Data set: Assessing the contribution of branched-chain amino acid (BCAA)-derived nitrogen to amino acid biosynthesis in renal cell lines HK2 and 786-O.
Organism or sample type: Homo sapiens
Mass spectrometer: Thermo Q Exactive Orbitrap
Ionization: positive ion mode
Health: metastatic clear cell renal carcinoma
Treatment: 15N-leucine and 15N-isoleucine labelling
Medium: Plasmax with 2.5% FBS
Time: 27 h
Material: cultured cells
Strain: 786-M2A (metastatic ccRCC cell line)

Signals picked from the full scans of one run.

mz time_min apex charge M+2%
174.992 6.62 1.9e5 - -
256.820 6.62 1.4e5 - -
264.159 6.62 1.2e5 - -
212.062 6.62 1.2e5 - -
237.169 6.62 1.0e5 - -
94.065 6.62 1.0e5 - -
143.106 6.62 9.8e4 - -
228.122 6.62 9.6e4 - -
212.009 6.62 9.2e4 - -
344.227 6.62 9.0e4 - -
254.993 6.62 8.9e4 - -
151.111 6.62 8.7e4 - -
212.084 6.65 2.8e5 - -
116.143 6.65 2.6e5 - -
193.133 6.65 1.7e5 - -
204.086 6.65 1.5e5 - -
229.154 6.65 1.3e5 - -
125.107 6.65 1.3e5 - -
185.128 6.65 1.2e5 - -
212.065 6.65 1.2e5 - -
133.099 6.65 9.5e4 - -
257.149 6.65 9.3e4 - -
196.865 6.65 8.7e4 - -
391.960 6.65 8.6e4 - -
141.113 6.67 8.4e5 - -
314.778 6.67 1.1e5 - -
106.086 6.67 1.0e5 - -
152.056 6.67 8.7e4 - -
146.081 6.69 1.2e5 - -
170.117 6.69 9.4e4 - -
364.341 6.69 9.1e4 - -
250.118 6.69 9.0e4 - -
290.001 6.69 8.6e4 - -
280.165 6.71 1.7e5 - -
115.094 6.71 1.6e5 - -
97.039 6.71 1.2e5 - -
128.107 6.71 1.2e5 - -
261.090 6.71 9.6e4 - -
82.945 6.71 8.5e4 - -
165.113 6.73 1.3e5 - -
341.007 6.73 1.2e5 - -
141.091 6.73 8.6e4 - -
718.020 6.75 6.8e5 - -
538.162 6.75 1.3e5 - -
654.070 6.75 1.1e5 - -
114.127 6.77 2.7e5 - -
302.070 6.77 2.6e5 - -
212.126 6.77 1.4e5 - -
215.125 6.77 1.0e5 - -
180.086 6.80 1.1e5 - -
131.106 6.80 8.9e4 - -
346.999 6.80 8.8e4 - -
198.010 6.82 4.2e5 - -
397.043 6.82 2.1e5 - -
604.063 6.82 1.7e5 - -
155.046 6.82 1.1e5 - -
143.081 6.82 9.5e4 - -
129.127 6.82 8.7e4 - -
468.388 6.84 1.8e5 - -
200.007 6.84 1.6e5 - -
313.982 6.84 1.5e5 - -
449.011 6.84 8.8e4 - -
138.066 6.86 1.3e5 - -
549.063 6.86 1.0e5 - -
162.131 6.88 7.7e5 - -
232.043 6.88 1.3e5 - -
341.043 6.88 1.2e5 - -
396.007 6.88 1.1e5 - -
312.546 6.88 1.0e5 - -
613.050 6.88 8.9e4 - -
88.075 6.90 4.1e5 - -
343.005 6.90 3.0e5 - -
345.002 6.90 2.4e5 - -
78.785 6.90 1.6e5 - -
78.784 6.90 1.3e5 - -
79.671 6.90 1.3e5 - -
162.092 6.92 1.0e6 - -
708.072 6.92 1.7e5 - -
506.008 6.92 1.6e5 - -
502.050 6.92 1.3e5 - -
420.550 6.92 1.3e5 - -
611.183 6.92 1.2e5 - -
666.053 6.92 1.2e5 - -
365.549 6.92 1.1e5 - -
212.127 6.92 1.0e5 - -
181.037 6.95 3.1e5 - -
344.041 6.95 2.7e5 - -
512.414 6.95 1.8e5 - -
472.555 6.95 1.5e5 - -
230.045 6.95 1.4e5 - -
300.201 6.95 9.7e4 - -
553.057 6.97 1.0e6 - -
660.062 6.97 9.8e5 - -
609.056 6.97 6.5e5 - -
79.007 6.97 3.0e5 - -
720.053 6.97 2.7e5 - -
498.056 6.97 2.5e5 - -
601.066 6.97 1.8e5 - -
417.554 6.97 1.7e5 - -
79.673 6.97 1.7e5 - -
474.551 6.97 1.6e5 - -
552.557 6.97 1.5e5 - -
392.050 6.97 1.4e5 - -
102.091 6.99 9.3e5 - -
287.043 6.99 8.1e5 - -
656.067 6.99 6.7e5 - -
550.062 6.99 6.5e5 - -
395.046 6.99 6.2e5 - -
716.023 6.99 6.0e5 - -
389.055 6.99 5.9e5 - -
79.451 6.99 2.9e5 - -
471.556 6.99 1.8e5 - -
443.056 6.99 1.7e5 - -
449.047 6.99 1.5e5 - -
364.550 6.99 1.5e5 - -
711.567 6.99 8.4e4 - -
662.058 7.01 7.3e5 - -
79.449 7.01 2.4e5 - -
525.556 7.01 8.6e4 - -
554.056 7.03 1.1e6 1 45
442.058 7.03 1.0e6 - -
496.419 7.03 1.7e5 - -
605.062 7.05 1.1e6 1 104
495.061 7.05 1.1e6 - -
177.043 7.05 9.9e5 - -
450.047 7.05 9.1e5 - -
179.040 7.05 8.6e5 - -
283.049 7.05 7.9e5 - -
720.017 7.05 6.8e5 - -
551.060 7.05 6.7e5 - -
603.065 7.05 6.5e5 - -
79.229 7.05 3.7e5 - -
445.053 7.05 3.6e5 - -
289.040 7.05 3.4e5 - -
79.227 7.05 3.2e5 - -
418.552 7.05 3.1e5 - -
558.049 7.05 3.1e5 - -
611.052 7.05 2.9e5 - -
79.005 7.05 2.6e5 - -
502.014 7.05 1.9e5 - -
557.050 7.05 1.9e5 - -
658.064 7.07 8.9e5 - -
664.055 7.07 5.2e5 - -
505.046 7.07 4.7e5 - -
419.551 7.07 3.3e5 - -
447.050 7.07 3.0e5 - -
500.052 7.07 2.7e5 - -
504.011 7.07 2.2e5 - -
452.044 7.07 2.2e5 - -
507.043 7.07 9.6e4 - -
98.984 7.09 4.2e5 - -
723.049 7.09 3.9e5 - -
339.047 7.09 2.2e5 - -
722.014 7.12 4.4e5 - -
156.984 7.14 3.4e5 - -
157.024 7.14 2.7e5 - -
80.948 7.16 3.2e5 - -
118.074 7.16 1.5e5 - -
91.054 7.16 1.5e5 - -
95.049 7.16 1.5e5 - -
223.107 7.18 4.1e5 - -
121.064 7.18 3.2e5 - -
85.027 7.18 1.2e5 - -
119.049 7.20 1.1e6 - -
162.140 7.20 9.0e5 - -
203.052 7.20 7.1e5 - -
333.029 7.20 5.6e5 - -
261.089 7.20 4.8e5 - -
126.136 7.22 7.6e5 - -
98.984 7.22 4.9e5 - -
226.044 7.22 3.3e5 - -
109.065 7.22 1.1e5 - -
139.016 7.22 1.1e5 - -
91.988 7.22 1.0e5 - -
141.113 7.24 9.2e5 - -
103.094 7.24 1.2e5 - -
172.096 7.28 3.3e5 - -
103.039 7.31 6.9e5 - -
391.283 7.35 4.0e5 - -
610.182 7.35 2.4e5 - -
162.129 7.37 8.4e5 - -
160.133 7.37 2.9e5 - -
207.159 7.37 2.8e5 - -
89.071 7.37 2.3e5 - -
122.096 7.37 2.0e5 - -
180.159 7.39 3.1e5 - -
262.143 7.39 2.6e5 - -
250.050 7.39 2.0e5 - -
172.133 7.39 1.8e5 - -
139.017 7.43 5.7e5 - -
101.059 7.43 2.6e5 - -
141.091 7.43 1.7e5 - -
162.145 7.46 2.2e5 - -
157.097 7.46 1.9e5 - -
221.138 7.46 1.4e5 - -
162.096 7.48 7.8e5 - -
123.055 7.48 3.2e5 - -
400.243 7.48 2.0e5 - -
116.074 7.48 2.0e5 - -
327.158 7.48 1.6e5 - -
